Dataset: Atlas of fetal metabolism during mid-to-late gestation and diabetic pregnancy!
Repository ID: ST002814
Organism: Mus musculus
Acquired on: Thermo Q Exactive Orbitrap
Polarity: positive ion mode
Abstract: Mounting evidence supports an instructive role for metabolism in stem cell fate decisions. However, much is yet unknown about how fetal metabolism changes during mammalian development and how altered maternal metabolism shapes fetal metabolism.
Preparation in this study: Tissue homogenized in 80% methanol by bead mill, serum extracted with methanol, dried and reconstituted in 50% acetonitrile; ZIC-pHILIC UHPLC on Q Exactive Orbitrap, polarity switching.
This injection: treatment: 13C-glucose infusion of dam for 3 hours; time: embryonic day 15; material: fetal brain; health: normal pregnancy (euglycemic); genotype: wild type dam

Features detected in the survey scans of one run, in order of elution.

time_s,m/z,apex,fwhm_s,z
151,123.0501,3.6e4,16,-
151,207.1234,3.0e4,140,-
151,332.3299,2.6e4,38,-
151,146.0718,2.4e4,61,-
151,214.2522,2.2e4,26,-
151,402.0690,2.2e4,38,-
151,189.1480,2.1e4,114,-
151,212.0767,1.7e4,45,-
154,212.0119,9.2e4,35,-
154,154.0493,5.9e4,32,-
154,282.2314,5.5e4,29,-
154,124.0522,4.4e4,26,-
154,233.1490,3.6e4,41,-
154,124.0966,2.4e4,108,-
154,231.1425,1.9e4,121,-
154,104.0426,1.4e4,105,-
157,159.1123,5.5e4,149,-
157,170.0919,4.1e4,42,-
157,123.0506,3.2e4,26,-
157,203.1829,2.9e4,79,-
157,281.1485,1.5e4,23,-
161,123.0403,6.8e4,26,-
161,123.0909,5.2e4,22,-
161,434.3331,1.7e4,96,-
161,212.0325,1.5e4,32,-
161,266.1377,1.4e4,41,-
164,271.0736,1.0e5,42,-
164,262.0230,6.3e4,45,-
167,147.0759,5.4e4,35,-
167,461.1793,2.1e4,22,-
167,167.0731,1.6e4,22,-
167,159.0759,1.5e4,95,-
167,153.0862,1.2e4,16,-
170,193.0942,1.1e5,82,-
170,209.0682,5.0e4,60,-
170,128.9532,2.7e4,70,-
170,171.1372,2.5e4,67,-
170,274.1751,2.1e4,48,-
170,279.1328,2.0e4,48,-
170,237.1702,1.9e4,45,-
170,269.1597,1.7e4,45,-
174,212.1784,6.7e4,32,-
174,189.1228,5.2e4,63,-
174,304.2985,4.4e4,48,-
174,256.0581,3.6e4,73,-
174,115.0501,2.5e4,29,-
174,232.1653,2.2e4,13,-
174,233.0912,1.5e4,26,-
177,164.0370,5.7e4,38,-
177,316.1605,3.4e4,86,-
177,260.1595,3.0e4,48,-
177,173.0803,2.2e4,118,-
177,308.0837,2.0e4,32,-
177,232.0617,1.9e4,32,-
177,251.0536,1.6e4,57,-
177,129.0655,1.3e4,51,-
177,144.9270,1.2e4,26,-
177,289.1383,1.1e4,19,-
180,286.1021,1.4e5,38,1
180,212.0595,1.0e5,25,-
180,212.0138,9.3e4,41,-
180,169.0603,7.8e4,48,-
180,219.1332,7.4e4,51,-
180,150.0545,7.3e4,32,-
180,154.0604,4.9e4,41,-
180,297.1432,4.1e4,63,-
180,224.0908,3.5e4,51,-
180,254.1009,2.8e4,44,-
180,212.1093,2.4e4,19,-
180,219.0179,2.2e4,41,-
180,118.1225,1.6e4,25,-
180,145.0967,1.5e4,32,-
180,386.1652,1.3e4,35,-
183,220.1281,1.1e5,16,-
183,206.0804,1.1e5,35,1
183,240.1010,1.1e5,38,1
183,309.3250,7.6e4,51,1
183,178.0526,5.8e4,61,-
183,164.0664,4.0e4,149,-
183,148.1327,3.7e4,38,-
183,229.0812,2.6e4,32,-
183,223.1071,2.2e4,41,-
183,160.0600,2.0e4,35,-
183,113.0709,1.4e4,48,-
183,211.1434,1.1e4,29,-
186,217.1177,8.1e4,61,-
186,220.0706,4.6e4,22,-
186,206.0475,4.6e4,89,-
186,142.0858,4.4e4,149,-
186,220.1382,3.6e4,25,-
186,212.0504,2.6e4,35,-
186,305.0842,2.5e4,38,-
186,462.1495,2.2e4,29,-
186,180.0869,1.8e4,60,-
186,225.0896,1.5e4,25,-
186,273.1434,1.3e4,41,-
189,220.0822,2.1e5,22,1
189,151.0609,1.9e5,38,-
189,220.1499,1.8e5,16,-
189,312.1289,1.1e5,41,1
189,165.0857,7.3e4,44,-
189,134.0808,5.0e4,35,-
189,220.1347,4.4e4,51,-
189,203.1102,4.3e4,48,-
189,377.1439,3.6e4,44,-
189,220.0915,2.7e4,41,-
189,170.0806,2.6e4,51,-
189,236.1119,1.9e4,89,-
189,185.0996,1.9e4,35,-
189,260.0708,1.9e4,41,-
189,166.0494,1.8e4,22,-
189,242.0589,1.8e4,19,-
189,251.1593,1.5e4,32,-
189,243.1365,1.4e4,63,-
189,83.0487,1.3e4,35,-
189,110.0713,1.3e4,38,-
189,391.9589,1.1e4,32,-
189,330.2012,1.0e4,35,-
193,453.1857,1.5e5,38,1
193,264.0807,5.2e4,41,-
193,323.0938,3.7e4,45,-
193,168.1014,2.7e4,44,-
193,227.1017,2.3e4,79,-
193,434.0369,2.2e4,102,-
193,85.0279,1.9e4,41,-
193,223.0955,1.6e4,95,-
193,452.3198,1.5e4,95,-
193,557.1591,1.4e4,22,-
193,391.2251,1.1e4,22,-
196,220.1060,2.1e5,48,-
196,220.2050,1.6e5,29,-
196,276.1794,1.6e5,79,1
196,212.0634,8.6e4,16,-
196,346.0719,4.1e4,48,-
196,245.1178,3.7e4,48,-
196,203.1021,2.7e4,89,-
196,265.1747,2.6e4,48,-
196,480.2295,2.1e4,38,-
196,305.1232,1.6e4,35,-
196,218.1207,1.5e4,32,-
196,247.1281,1.4e4,45,-
196,241.9995,1.2e4,32,-
196,261.0277,1.1e4,29,-
199,258.0728,2.2e5,41,1
199,246.1134,1.8e5,48,1
199,184.0962,1.7e5,51,-
199,221.1146,9.7e4,45,-
199,217.0816,5.1e4,54,-
199,98.0231,4.2e4,29,-
199,235.1168,3.1e4,118,-
199,274.1639,2.2e4,70,-
199,156.9979,1.6e4,13,-
199,221.0583,1.5e4,25,-
199,104.0822,1.4e4,32,-
199,238.1794,1.4e4,67,-
199,231.1236,1.2e4,32,-
199,84.0811,1.2e4,35,-
199,217.1794,1.0e4,22,-
202,220.1529,2.4e5,35,1
202,150.1120,7.8e4,41,-
202,220.1027,7.3e4,48,-
202,113.0345,4.9e4,38,-
202,220.0995,3.6e4,54,-
202,220.1655,3.5e4,28,-
202,242.1398,2.2e4,32,-
202,316.1492,2.0e4,57,-
202,290.2678,2.0e4,102,-
202,232.1121,1.5e4,22,-
202,244.2625,1.3e4,41,-
202,271.1128,1.3e4,25,-
202,227.1994,1.1e4,22,-
205,324.0901,1.2e5,48,1
205,220.0857,8.2e4,29,-
205,281.2939,6.0e4,45,-
205,220.0739,6.0e4,48,-
205,479.1901,3.9e4,41,-
205,245.1114,3.2e4,35,-
205,74.0605,2.6e4,137,-
205,151.0862,1.4e4,35,-
205,72.0441,1.2e4,25,-
205,220.0580,1.1e4,32,-
205,277.0938,1.1e4,13,-
208,220.0795,2.1e5,22,1
208,220.1315,6.5e4,54,-
208,390.2218,5.4e4,44,-
208,220.0962,4.8e4,25,-
208,134.0717,4.3e4,19,-
208,257.1119,3.3e4,41,-
208,477.2173,2.0e4,22,-
208,346.1595,1.8e4,51,-
208,269.0998,1.5e4,22,-
208,251.0768,1.4e4,13,-
208,191.1020,1.3e4,29,-
208,274.2729,1.3e4,38,-
208,227.2111,1.1e4,25,-
212,220.0286,1.5e5,32,-
212,171.0758,1.1e5,51,1
212,220.1565,1.0e5,32,-
212,182.0555,7.8e4,41,-
212,139.0497,6.3e4,41,-
212,220.1612,4.1e4,48,-
212,135.0752,3.5e4,41,-
212,214.0681,2.7e4,41,-
212,242.0557,1.6e4,35,-
215,245.1485,1.8e5,67,1
215,146.0807,1.7e5,47,1
215,220.2027,1.5e5,22,-
215,245.0944,1.0e5,48,1
215,90.0553,9.3e4,25,-
215,242.1118,7.3e4,38,-
215,342.2008,4.1e4,121,-
215,126.0660,3.6e4,41,-
215,427.1534,2.6e4,54,-
215,311.1257,2.3e4,48,-
215,271.0913,2.3e4,28,-
215,173.0916,1.9e4,89,-
215,270.1800,1.4e4,29,-
218,192.0860,2.2e5,41,1
218,220.0338,8.2e4,16,-
218,200.0913,6.3e4,48,-
218,190.0140,5.8e4,38,-
218,195.0961,5.7e4,41,-
218,174.0754,4.7e4,60,-
218,211.9956,4.5e4,38,-
218,182.0475,4.3e4,41,-
218,355.1709,3.2e4,22,-
218,234.9814,2.7e4,41,-
218,212.0762,2.4e4,57,-
218,139.0419,2.2e4,25,-
218,255.1440,1.8e4,44,-
218,136.0792,1.8e4,19,-
218,278.1158,1.8e4,22,-
218,225.1223,1.5e4,89,-
218,262.1426,1.4e4,51,-
221,168.0319,2.3e5,35,-
221,185.0586,5.6e4,35,-
221,401.1006,4.1e4,32,-
221,126.0217,3.4e4,35,-
221,246.1441,2.3e4,51,-
221,170.0387,1.9e4,22,-
221,132.0484,1.2e4,25,-
224,144.0651,1.3e5,136,-
224,215.1384,9.8e4,67,-
224,218.1017,6.2e4,51,-
224,258.1690,4.3e4,22,-
224,186.0754,3.9e4,44,-
224,136.0441,1.8e4,32,-
224,208.0633,1.2e4,19,-
227,220.1441,1.4e5,45,1
227,333.1754,1.4e5,19,1
227,134.0719,7.4e4,35,-
227,114.0332,6.7e4,19,-
227,137.0577,2.7e4,63,-
227,423.0825,2.6e4,41,-
227,371.1660,2.3e4,16,-
227,188.0371,2.0e4,38,-
227,124.0391,1.9e4,67,-
231,325.1526,1.2e5,29,1
231,115.0632,7.6e4,32,-
231,227.1241,6.6e4,22,-
231,146.1172,5.1e4,41,-
231,228.2678,4.9e4,44,-
231,152.0372,4.5e4,41,-
231,136.0479,4.0e4,35,-
231,115.0865,3.2e4,16,-
231,302.3041,3.1e4,29,-
231,210.1332,2.7e4,29,-
231,102.0915,2.4e4,124,-
231,253.0923,2.2e4,60,-
231,489.1686,2.2e4,25,-
231,300.2884,2.0e4,28,-
231,156.0650,1.9e4,57,-
231,252.0890,1.9e4,44,-
231,198.0427,1.7e4,16,-
231,198.1230,1.3e4,57,-
234,385.1953,2.3e5,29,1
234,212.1267,1.3e5,16,-
234,103.0540,5.7e4,16,-
234,120.0945,3.5e4,25,-
234,180.0321,3.4e4,29,-
234,149.0803,3.4e4,35,-
234,339.1396,3.0e4,22,-
234,401.2460,2.8e4,130,-
234,167.1117,2.7e4,19,-
234,158.1382,2.6e4,29,-
234,410.1728,2.6e4,29,-
234,278.1861,2.5e4,51,-
234,624.2089,1.7e4,29,-
234,416.0263,1.6e4,92,-
237,166.0931,2.4e5,19,-
237,166.0307,2.1e5,16,1
237,229.1538,1.9e5,47,1
237,228.2314,1.5e5,48,1
237,212.1050,9.9e4,41,-
237,212.1759,9.3e4,48,-
237,114.0984,5.8e4,25,-
237,212.0153,5.7e4,13,-
237,114.0704,5.3e4,32,-
237,114.0349,4.9e4,16,-
237,166.0994,4.7e4,25,-
237,212.0807,4.2e4,64,-
237,355.0919,4.0e4,29,-
237,333.1100,3.9e4,19,1
237,152.0563,3.9e4,38,-
237,246.1328,2.9e4,127,-
237,120.1154,2.9e4,13,-
237,383.1797,2.8e4,22,-
237,120.0455,2.3e4,41,-
237,262.1921,2.2e4,29,-
237,517.2007,1.6e4,19,-
240,331.1638,2.1e5,19,1
240,212.0603,1.3e5,73,-
240,167.0831,1.3e5,22,-
240,181.0522,1.0e5,35,-
240,188.0675,1.0e5,19,-
240,149.0593,9.8e4,22,-
240,212.0859,9.6e4,127,-
240,103.0543,9.5e4,16,1
240,413.1220,8.5e4,48,1
240,210.0497,8.0e4,25,-
240,118.0650,5.9e4,22,-
240,131.0489,5.6e4,22,-
240,138.0545,5.5e4,38,-
240,190.0858,5.3e4,25,-
240,207.1125,4.8e4,19,-
240,472.1800,4.3e4,16,-
240,326.1446,4.3e4,35,-
240,336.1908,3.9e4,29,-
240,158.0958,3.0e4,41,-
240,107.0491,3.0e4,19,-
240,294.1534,3.0e4,41,-
240,193.1330,2.9e4,149,-
240,77.0384,2.4e4,19,-
240,357.1641,2.4e4,25,-
240,548.2942,2.3e4,22,-
240,327.1538,2.3e4,13,-
240,346.1303,2.2e4,16,-
240,365.2054,2.2e4,124,-
240,269.1486,2.1e4,22,-
240,297.1436,1.8e4,19,-
240,254.1224,1.7e4,19,-
240,171.0876,1.7e4,63,-
240,158.1239,1.6e4,19,-
240,415.2094,1.5e4,89,-
240,113.0597,1.4e4,19,-
240,374.1042,1.4e4,29,-
240,174.1272,1.3e4,47,-
240,171.1715,1.3e4,35,-
243,166.1104,2.0e5,19,-
243,166.1065,1.7e5,19,-
243,404.2164,1.6e5,25,1
243,313.1744,5.7e4,168,-
243,166.1146,5.0e4,22,-
243,166.0566,5.0e4,29,-
243,114.0805,4.6e4,41,-
243,128.0704,3.3e4,102,-
243,114.0697,2.8e4,35,-
243,120.0961,2.8e4,16,-
243,244.0626,2.6e4,22,-
243,437.1681,2.3e4,22,-
243,164.0738,2.2e4,16,-
243,175.1072,2.0e4,82,-
243,114.0736,1.5e4,22,-
243,257.1678,1.5e4,67,-
247,265.1384,1.3e5,38,-
247,184.1173,9.4e4,28,-
247,227.1381,6.2e4,41,-
247,322.1053,6.1e4,25,-
247,245.0759,5.7e4,28,-
247,189.0727,4.8e4,25,-
247,113.0346,4.7e4,28,-
247,247.0914,3.7e4,25,-
247,352.1223,3.3e4,44,-
247,150.0757,2.9e4,32,-
247,380.1898,2.6e4,60,-
247,115.0583,2.5e4,41,-
247,329.0829,2.1e4,25,-
247,320.0952,1.8e4,32,-
247,301.1382,1.5e4,25,-
247,186.2212,1.4e4,32,-
250,158.0807,1.0e5,41,-
250,120.0655,8.1e4,76,-
250,252.1240,5.8e4,22,-
250,478.1448,5.1e4,32,-
250,330.0584,3.3e4,38,-
250,248.0632,2.3e4,25,-
250,227.1133,2.0e4,16,-
250,178.0855,1.9e4,16,-
250,101.0599,1.8e4,19,-
250,362.0842,1.5e4,13,-
250,252.0478,1.5e4,19,-
250,301.1696,1.5e4,25,-
253,119.0701,7.2e4,22,-
253,176.0912,6.0e4,41,-
253,258.0801,5.4e4,25,-
253,212.1079,3.4e4,54,-
253,255.1333,3.4e4,25,-
253,159.0621,3.2e4,22,-
253,166.1014,3.0e4,22,-
253,201.1229,1.8e4,51,-
